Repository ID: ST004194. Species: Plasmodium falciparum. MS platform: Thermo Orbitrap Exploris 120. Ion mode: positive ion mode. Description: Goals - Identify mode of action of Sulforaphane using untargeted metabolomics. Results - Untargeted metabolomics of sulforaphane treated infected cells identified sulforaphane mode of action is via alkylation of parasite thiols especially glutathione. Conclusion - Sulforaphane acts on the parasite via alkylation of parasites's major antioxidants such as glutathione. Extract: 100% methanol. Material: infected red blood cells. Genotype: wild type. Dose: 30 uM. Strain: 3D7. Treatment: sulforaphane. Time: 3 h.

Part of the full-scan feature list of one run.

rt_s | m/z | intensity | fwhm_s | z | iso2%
635 | 698.545 | 2.2e5 | 19 | - | -
636 | 344.066 | 1.6e6 | 13 | 1 | -
636 | 235.689 | 4.6e5 | 12 | - | -
636 | 227.183 | 4.6e5 | 54 | - | -
636 | 679.550 | 4.5e5 | 10 | - | -
636 | 340.241 | 3.5e5 | 16 | - | -
636 | 453.317 | 3.3e5 | 5 | - | -
636 | 340.775 | 3.3e5 | 19 | - | -
636 | 252.144 | 3.3e5 | 19 | - | -
636 | 446.323 | 2.9e5 | 80 | - | -
636 | 188.128 | 2.6e5 | 14 | - | -
637 | 257.153 | 6.1e5 | 27 | - | -
638 | 230.079 | 8.1e5 | 15 | - | -
638 | 340.246 | 6.6e5 | 14 | 2 | -
638 | 629.326 | 5.7e5 | 12 | - | -
638 | 326.182 | 5.5e5 | 13 | - | -
638 | 495.102 | 4.7e5 | 11 | - | -
638 | 315.159 | 3.6e5 | 24 | - | -
638 | 227.168 | 3.5e5 | 26 | - | -
638 | 456.209 | 2.6e5 | 37 | - | -
638 | 374.204 | 2.2e5 | 9 | - | -
639 | 247.092 | 1.5e6 | 12 | - | -
639 | 214.119 | 1.1e6 | 13 | - | -
639 | 347.193 | 1.0e6 | 16 | 1 | -
639 | 191.103 | 7.1e5 | 16 | - | -
639 | 219.134 | 5.5e5 | 14 | - | -
639 | 229.182 | 3.1e5 | 5 | - | -
639 | 439.194 | 2.3e5 | 12 | - | -
639 | 244.191 | 2.3e5 | 22 | - | -
640 | 425.045 | 8.9e5 | 19 | 1 | -
640 | 338.182 | 6.9e5 | 16 | - | -
640 | 469.198 | 5.0e5 | 9 | - | -
640 | 445.165 | 4.8e5 | 16 | - | -
640 | 269.074 | 2.5e5 | 11 | - | -
640 | 351.752 | 2.5e5 | 38 | - | -
640 | 405.209 | 2.2e5 | 12 | - | -
641 | 280.092 | 1.3e6 | 12 | - | -
641 | 336.087 | 5.4e5 | 14 | - | -
641 | 292.150 | 4.0e5 | 12 | - | -
641 | 235.080 | 3.6e5 | 24 | - | -
641 | 760.312 | 3.4e5 | 12 | - | -
642 | 250.051 | 9.8e5 | 21 | - | -
642 | 104.107 | 6.5e5 | 11 | - | -
642 | 703.500 | 4.5e5 | 29 | - | -
642 | 258.119 | 3.5e5 | 9 | - | -
642 | 510.173 | 2.9e5 | 10 | - | -
642 | 419.295 | 2.8e5 | 39 | - | -
642 | 873.280 | 2.2e5 | 6 | - | -
643 | 89.071 | 1.3e6 | 74 | - | -
643 | 395.215 | 6.6e5 | 26 | - | -
644 | 333.169 | 3.2e5 | 25 | - | -
644 | 453.316 | 3.0e5 | 15 | - | -
645 | 322.161 | 4.1e5 | 12 | - | -
645 | 310.075 | 3.5e5 | 23 | - | -
645 | 119.126 | 2.4e5 | 17 | - | -
646 | 277.103 | 1.6e6 | 12 | 1 | -
646 | 299.085 | 5.2e5 | 11 | - | -
646 | 497.200 | 3.3e5 | 13 | - | -
646 | 416.156 | 2.3e5 | 11 | - | -
647 | 499.405 | 1.1e6 | 94 | 1 | -
647 | 453.327 | 8.9e5 | 78 | - | -
647 | 212.090 | 6.7e5 | 9 | - | -
647 | 541.161 | 6.4e5 | 17 | - | -
647 | 403.194 | 6.3e5 | 10 | - | -
647 | 309.129 | 5.8e5 | 25 | - | -
647 | 614.181 | 4.1e5 | 32 | - | -
647 | 462.158 | 3.2e5 | 11 | - | -
647 | 412.139 | 2.8e5 | 16 | - | -
647 | 454.368 | 2.5e5 | 6 | - | -
647 | 417.246 | 2.2e5 | 12 | - | -
648 | 228.099 | 6.7e5 | 11 | - | -
648 | 304.114 | 3.8e5 | 10 | - | -
648 | 229.182 | 3.4e5 | 23 | - | -
648 | 331.254 | 3.4e5 | 18 | - | -
648 | 245.205 | 2.9e5 | 36 | - | -
648 | 242.223 | 2.4e5 | 32 | - | -
648 | 342.141 | 2.4e5 | 12 | - | -
648 | 236.073 | 2.4e5 | 15 | - | -
648 | 409.231 | 2.3e5 | 14 | - | -
649 | 377.203 | 5.0e5 | 11 | - | -
649 | 308.077 | 4.5e5 | 15 | - | -
649 | 158.096 | 2.3e5 | 17 | - | -
650 | 122.081 | 6.1e5 | 30 | - | -
650 | 215.175 | 3.6e5 | 123 | - | -
650 | 798.257 | 3.0e5 | 12 | - | -
650 | 342.265 | 2.6e5 | 36 | - | -
650 | 72.081 | 2.3e6 | 33 | - | -
650 | 306.076 | 6.0e5 | 13 | - | -
651 | 72.044 | 4.7e5 | 42 | - | -
651 | 679.550 | 4.5e5 | 17 | - | -
651 | 393.311 | 4.2e5 | 33 | - | -
651 | 175.119 | 3.3e5 | 26 | - | -
651 | 641.318 | 3.0e5 | 12 | - | -
651 | 383.204 | 2.7e5 | 13 | - | -
651 | 177.033 | 2.5e5 | 10 | - | -
651 | 276.119 | 2.5e5 | 13 | - | -
651 | 613.183 | 2.3e5 | 16 | - | -
651 | 89.107 | 2.3e5 | 19 | - | -
651 | 300.265 | 2.2e5 | 43 | - | -
652 | 244.202 | 1.8e6 | 41 | - | -
